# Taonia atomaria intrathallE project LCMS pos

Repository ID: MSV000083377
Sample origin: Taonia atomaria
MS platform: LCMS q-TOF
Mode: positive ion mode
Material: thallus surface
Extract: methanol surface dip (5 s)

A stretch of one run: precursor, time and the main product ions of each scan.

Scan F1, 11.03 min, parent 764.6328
# ProductMz	INTENSITY %
305.2122	1.2
307.2262	1.8
309.2421	1.1
335.2578	5.6
336.2607	1.2
500.3952	0.9
760.6105	2.9
761.6130	7.8
762.6243	30.0
764.6407	100.0

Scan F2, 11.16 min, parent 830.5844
# ProductMz	INTENSITY %
144.1014	1.6
184.0727	8.7
236.1489	7.2
502.3523	5.7
503.3553	1.7
520.3632	46.8
521.3664	14.7
522.3674	2.1
528.3685	6.1
529.3719	2.0
546.3790	22.3
547.3817	7.6
830.5945	100.0

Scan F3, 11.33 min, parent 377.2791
# ProductMz	INTENSITY %
55.0539	45.3
57.0688	19.8
69.0696	95.4
79.0538	22.2
81.0694	100.0
83.0849	31.0
91.0536	30.0
93.0697	68.7
95.0490	17.5
95.0857	98.7
97.0646	23.0
105.0696	51.1
107.0848	42.7
109.1006	49.0
119.0854	84.0
121.0640	23.6
121.1007	38.7
123.1171	31.1
131.0855	25.4
133.1008	76.8
135.1164	29.6
143.0845	26.5
145.1008	46.6
147.1171	36.8
149.1312	21.4
157.1003	33.7
159.1157	33.5
161.0962	17.4
161.1330	28.4
171.1163	44.6
173.1326	25.5
175.1492	24.7
185.1320	18.8
201.1643	26.8
211.1480	18.4
375.2631	22.0

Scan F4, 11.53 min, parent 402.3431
# ProductMz	INTENSITY %
55.0538	5.0
57.0695	12.0
69.0695	12.5
71.0851	9.1
81.0694	3.6
83.0851	10.6
85.1010	4.4
97.1008	6.3
136.0514	11.6
137.0593	100.0
138.0658	17.9
150.0673	4.8
151.0747	4.8
163.0749	21.5
177.0906	48.6
178.0940	6.9
191.1064	17.2
192.1112	3.1
201.1635	9.2
402.3488	26.8

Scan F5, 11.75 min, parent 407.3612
# ProductMz	INTENSITY %
69.0692	12.2
79.0536	13.0
81.0692	39.1
91.0539	11.5
93.0695	33.0
95.0853	38.6
105.0695	15.9
107.0850	38.3
109.1006	29.8
119.0845	19.1
121.1007	23.5
123.1165	21.6
131.0851	11.2
133.1008	70.1
134.1034	12.4
135.1165	38.9
145.1006	18.5
147.1167	65.6
149.1326	19.2
159.1158	19.1
161.1323	40.2
163.1483	13.1
173.1318	22.3
175.1474	18.6
177.1627	18.2
189.1631	15.2
199.1469	11.4
201.1636	100.0
202.1674	17.2
203.1792	88.5
215.1781	11.6
217.1945	42.1
218.1979	10.9
255.2106	13.5
283.2411	14.1
323.2725	26.6

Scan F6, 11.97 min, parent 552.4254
# ProductMz	INTENSITY %
81.0701	55.4
93.0698	31.9
95.0849	68.2
105.0693	53.2
107.0852	53.3
109.1007	52.9
119.0847	100.0
121.1003	82.0
123.1163	32.2
133.1004	65.1
135.1161	43.3
143.0857	39.9
145.1008	96.3
147.1163	63.0
157.1009	77.7
159.1167	73.1
161.1313	38.3
171.1164	67.7
173.1318	52.9
175.1476	58.4
177.1633	61.8
183.1162	54.0
185.1320	62.0
187.1475	49.5
189.1631	43.5
195.1167	31.2
197.1321	64.6
201.1628	36.7
203.1792	47.7
209.1317	58.8
211.1475	52.7
249.1630	32.1
267.2099	31.2
270.2411	49.8
322.2658	42.5
460.3695	93.2

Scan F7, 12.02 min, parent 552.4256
# ProductMz	INTENSITY %
69.0696	39.4
81.0697	63.5
95.0854	68.6
105.0694	56.1
107.0852	63.3
109.1007	32.5
119.0851	100.0
121.1007	88.1
123.1167	36.5
133.1005	65.1
135.1165	30.4
145.1007	78.6
147.1165	60.7
157.1008	74.2
159.1163	69.5
161.1319	42.6
171.1163	74.2
173.1321	61.6
175.1483	58.9
177.1636	75.0
183.1171	45.9
185.1316	55.7
187.1476	51.2
189.1633	32.3
195.1167	33.5
197.1320	60.5
199.1481	39.0
203.1787	34.7
209.1320	68.3
211.1479	51.3
223.1482	34.5
241.1950	29.0
265.1947	28.3
267.2101	36.3
460.3703	85.9
461.3739	35.7

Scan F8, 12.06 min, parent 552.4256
# ProductMz	INTENSITY %
69.0694	73.9
81.0694	90.1
83.0847	40.0
93.0693	49.6
95.0854	92.5
105.0698	47.7
107.0850	58.7
109.1011	44.4
119.0851	99.0
121.1008	94.0
123.1166	57.0
133.1008	73.7
135.1166	46.0
145.1008	88.8
147.1164	71.8
151.1118	46.7
157.1009	87.9
159.1159	58.1
161.1328	55.0
171.1168	91.1
173.1318	77.7
175.1480	70.9
177.1633	81.1
183.1158	51.2
185.1317	69.1
187.1478	47.6
195.1163	39.9
197.1322	86.5
199.1484	41.7
201.1634	43.8
203.1790	56.4
205.1583	42.0
209.1322	76.2
211.1478	63.6
241.1958	40.3
460.3705	100.0

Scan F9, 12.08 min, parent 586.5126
# ProductMz	INTENSITY %
69.0696	5.3
81.0697	21.2
93.0702	3.3
95.0851	9.7
107.0844	3.1
109.1005	8.0
119.0849	3.2
121.1006	40.4
122.1038	3.7
123.1160	4.6
135.1158	8.9
137.1328	4.1
149.1320	15.4
161.1314	3.2
163.1486	4.0
203.1805	5.1
205.1573	3.0
205.1949	100.0
206.1977	16.4
217.1940	4.0
285.2421	9.0
311.2588	6.4
313.2743	6.8
339.2886	10.7
340.2927	3.9
549.4875	3.2

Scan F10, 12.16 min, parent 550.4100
# ProductMz	INTENSITY %
69.0694	61.0
81.0695	68.8
93.0695	38.2
95.0853	65.3
105.0699	44.1
107.0848	71.0
109.1006	37.1
119.0855	100.0
121.1006	83.9
123.1161	65.2
133.1005	54.3
143.0840	32.0
145.1002	74.2
147.1162	47.9
151.1115	76.1
157.1002	76.6
159.1164	69.6
161.1323	53.9
171.1162	55.8
173.1332	54.2
175.1472	41.9
177.1635	67.3
183.1153	37.7
185.1318	54.0
187.1484	36.3
189.1629	44.0
195.1156	40.1
197.1320	48.3
199.1472	33.5
201.1642	33.1
203.1791	49.3
209.1322	52.2
211.1484	54.9
221.1319	33.6
223.1481	36.8
267.2103	34.3

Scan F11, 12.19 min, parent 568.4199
# ProductMz	INTENSITY %
69.0696	25.9
81.0696	34.2
93.0697	23.9
95.0852	42.0
105.0695	25.1
107.0850	46.1
109.1011	31.2
119.0851	77.1
121.1004	40.4
123.1166	25.4
133.1009	37.5
135.1168	20.1
143.0849	19.5
145.1008	38.7
147.1164	37.5
157.1008	43.3
159.1165	29.2
161.1323	21.0
165.1273	38.8
169.1012	18.9
171.1165	37.7
173.1318	25.5
175.1480	30.8
177.1272	31.5
177.1635	31.3
183.1166	25.3
185.1321	35.2
197.1318	24.0
199.1477	17.3
203.1790	25.0
209.1318	24.8
211.1482	27.2
267.2102	26.3
444.3746	100.0
445.3784	33.1
536.4383	36.5

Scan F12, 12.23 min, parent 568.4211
# ProductMz	INTENSITY %
69.0694	35.8
81.0697	35.9
93.0697	27.8
95.0487	19.1
95.0851	47.8
105.0696	27.1
107.0852	37.5
109.1008	30.2
119.0851	64.7
121.1010	36.0
123.1165	19.3
133.1007	30.1
135.1165	16.7
143.0857	17.9
145.1007	37.4
147.1164	36.1
157.1010	35.4
159.1165	33.2
161.1320	17.7
165.1268	36.2
171.1166	32.9
173.1323	21.9
175.1481	24.4
177.1272	19.8
177.1636	30.7
183.1166	22.8
185.1321	26.9
187.1478	22.8
197.1322	32.9
203.1793	27.3
209.1324	24.7
211.1478	21.0
267.2105	19.5
444.3749	100.0
445.3791	35.3
536.4381	35.6

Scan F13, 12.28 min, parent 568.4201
# ProductMz	INTENSITY %
69.0695	44.6
81.0696	45.6
83.0849	22.9
93.0697	31.2
95.0851	46.1
105.0696	31.7
107.0855	29.7
109.1007	47.1
119.0851	62.2
121.1003	33.4
123.1161	30.1
133.1010	36.7
145.1005	52.1
147.1167	27.9
157.1010	49.4
159.1167	35.9
161.1318	28.5
165.1264	60.5
171.1165	40.1
173.1321	26.8
175.1478	23.4
177.1639	31.3
183.1158	32.7
185.1319	33.7
187.1471	19.3
191.1422	20.6
197.1316	25.7
203.1788	22.3
205.1584	100.0
206.1618	20.6
209.1317	27.5
211.1476	30.4
223.1468	19.0
444.3754	68.8
475.3586	50.5
536.4379	26.6

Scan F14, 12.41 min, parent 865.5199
# ProductMz	INTENSITY %
201.1633	6.1
533.2545	37.2
534.2581	12.9
592.2684	34.7
593.2750	100.0
594.2792	38.1
595.2794	6.9
865.5253	40.9

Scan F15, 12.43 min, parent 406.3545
# ProductMz	INTENSITY %
279.2098	3.9
361.2885	15.9
362.2925	7.2
363.3040	100.0
364.3079	27.8
365.3127	3.9
406.3559	5.1

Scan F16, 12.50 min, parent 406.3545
# ProductMz	INTENSITY %
279.2106	5.6
361.2893	5.8
362.2938	3.6
363.3048	100.0
364.3075	32.3
365.3110	3.6
406.3586	5.7

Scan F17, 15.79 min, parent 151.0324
# ProductMz	INTENSITY %
68.9931	10.4
69.9937	11.9
77.9986	15.2
78.9989	57.6
79.9961	17.5
83.9961	13.7
84.9952	13.3
87.0041	34.5
88.0041	100.0
89.0020	41.6
96.0095	15.6
97.0087	59.3
98.0081	32.1
100.0146	10.7
104.0171	10.2
106.0148	99.4
107.0119	40.3
109.0183	19.2
110.0198	34.4
111.0196	36.1
112.0178	31.3
113.9645	24.7
115.9636	44.1
116.9718	19.9
117.9592	10.8
118.0343	32.1
120.0254	18.2
121.0222	16.5
122.9631	10.2
123.0132	24.7
124.9628	15.5
126.9666	12.3
133.9746	15.1
138.9800	19.5
141.0504	12.4
146.0286	19.6

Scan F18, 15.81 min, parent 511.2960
# ProductMz	INTENSITY %
95.0856	6.5
98.9844	4.6
135.1169	3.3
155.0093	10.5
173.0210	4.8
265.2509	6.4
339.2890	100.0
340.2921	18.6
341.2902	6.1

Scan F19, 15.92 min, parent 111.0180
# ProductMz	INTENSITY %
55.0183	5.0
55.0239	4.0
55.0523	7.0
67.0405	5.1
68.9928	15.3
77.0375	4.3
77.9995	10.5
78.9982	4.9
80.0340	8.9
81.9958	5.6
82.9977	5.4
84.0019	5.7
86.0245	7.2
87.0036	58.8
88.0247	8.2
89.9411	5.4
90.0060	4.3
90.9473	4.0
94.9419	4.7
95.0113	17.5
96.0089	100.0
97.0106	7.7
97.0276	5.1
98.0117	6.0
99.0127	16.5
100.0108	9.0
105.0140	22.7
106.0143	10.7
107.0121	9.0
108.9589	4.2
111.0181	4.8

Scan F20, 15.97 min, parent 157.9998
# ProductMz	INTENSITY %
46.0283	11.1
56.9417	7.8
56.9644	61.0
57.0689	20.2
58.0646	22.8
72.9867	16.1
74.9375	25.1
76.9330	22.9
78.9970	12.7
81.0683	6.8
83.0488	7.8
90.9509	11.9
91.9476	7.4
97.0074	100.0
97.9678	14.5
97.9913	18.0
102.0902	9.1
106.9914	63.5
108.9586	10.7
110.9586	7.8
113.0349	8.0
113.9630	17.1
115.0386	8.7
115.9631	54.9
116.9751	44.5
117.9590	22.2
120.0240	15.0
125.0022	89.6
126.9694	12.5
128.9694	9.7
131.9736	11.4
133.9739	50.9
135.9706	20.4
143.0388	22.6
148.0189	21.9
151.9861	7.0

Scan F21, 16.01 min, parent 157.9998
# ProductMz	INTENSITY %
56.9646	51.4
57.0697	10.9
58.0651	29.0
63.0016	11.8
72.9863	16.2
73.9370	8.9
74.9373	11.1
76.9327	9.8
78.9966	11.3
90.9481	8.3
92.9477	12.7
97.0075	83.1
97.9685	5.4
102.0906	21.1
106.9913	60.9
108.9575	7.6
110.9573	13.8
113.0353	7.2
113.9633	8.6
114.9635	7.6
115.9640	19.5
116.9757	45.3
117.9589	9.3
120.0229	17.6
125.0017	100.0
126.9671	7.8
131.9739	23.0
133.9739	20.3
134.0111	6.1
135.9691	19.8
140.9505	5.6
143.0379	8.8
148.0185	28.5
148.9606	11.3
149.9829	6.1
152.9989	6.7
